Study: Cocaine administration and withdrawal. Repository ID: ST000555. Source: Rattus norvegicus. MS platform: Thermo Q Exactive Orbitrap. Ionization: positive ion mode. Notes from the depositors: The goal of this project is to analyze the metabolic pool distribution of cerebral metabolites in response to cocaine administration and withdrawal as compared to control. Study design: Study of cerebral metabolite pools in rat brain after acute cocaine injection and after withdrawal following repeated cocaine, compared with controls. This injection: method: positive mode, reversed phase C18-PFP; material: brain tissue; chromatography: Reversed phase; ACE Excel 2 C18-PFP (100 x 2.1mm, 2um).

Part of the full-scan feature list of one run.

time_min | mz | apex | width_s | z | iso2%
3.02 | 838.8 | 4.3e4 | 4 | - | -
3.02 | 673.4 | 3.6e4 | 3 | 1 | -
3.02 | 633.3 | 3.4e4 | 5 | 1 | -
3.02 | 660.9 | 3.4e4 | 4 | - | -
3.02 | 248.2 | 2.9e4 | 2 | - | -
3.02 | 260.0 | 2.8e4 | 3 | - | -
3.03 | 590.2 | 1.1e5 | 3 | - | -
3.03 | 607.1 | 6.3e4 | 4 | - | -
3.03 | 662.6 | 3.8e4 | 3 | - | -
3.03 | 738.5 | 2.7e4 | 7 | 1 | -
3.03 | 841.3 | 2.6e4 | 3 | - | -
3.03 | 216.2 | 8.3e4 | 2 | - | -
3.03 | 333.1 | 2.9e4 | 3 | - | -
3.03 | 387.1 | 2.8e4 | 2 | - | -
3.03 | 317.2 | 2.7e4 | 3 | - | -
3.04 | 347.2 | 6.9e4 | 2 | - | -
3.04 | 618.2 | 5.3e4 | 4 | 1 | -
3.04 | 558.2 | 5.0e4 | 5 | - | -
3.04 | 328.0 | 4.8e4 | 2 | - | -
3.04 | 743.7 | 4.7e4 | 4 | - | -
3.04 | 225.2 | 4.0e4 | 3 | - | -
3.04 | 462.2 | 3.8e4 | 4 | - | -
3.04 | 348.2 | 3.7e4 | 2 | - | -
3.04 | 603.7 | 3.6e4 | 3 | - | -
3.04 | 704.9 | 3.5e4 | 3 | - | -
3.04 | 787.8 | 2.6e4 | 5 | - | -
3.04 | 345.3 | 2.6e4 | 3 | - | -
3.04 | 350.2 | 2.6e4 | 3 | - | -
3.04 | 359.2 | 2.4e4 | 2 | - | -
3.05 | 346.2 | 1.1e5 | 2 | - | -
3.05 | 211.2 | 6.9e4 | 4 | - | -
3.05 | 793.2 | 5.0e4 | 4 | - | -
3.05 | 229.2 | 4.3e4 | 2 | - | -
3.05 | 273.2 | 4.0e4 | 3 | - | -
3.05 | 349.2 | 3.0e4 | 2 | - | -
3.05 | 311.2 | 2.8e4 | 3 | - | -
3.05 | 679.1 | 2.4e4 | 8 | 1 | -
3.05 | 358.2 | 4.7e4 | 2 | - | -
3.05 | 781.2 | 2.5e4 | 3 | - | -
3.06 | 767.4 | 1.0e5 | 3 | 1 | -
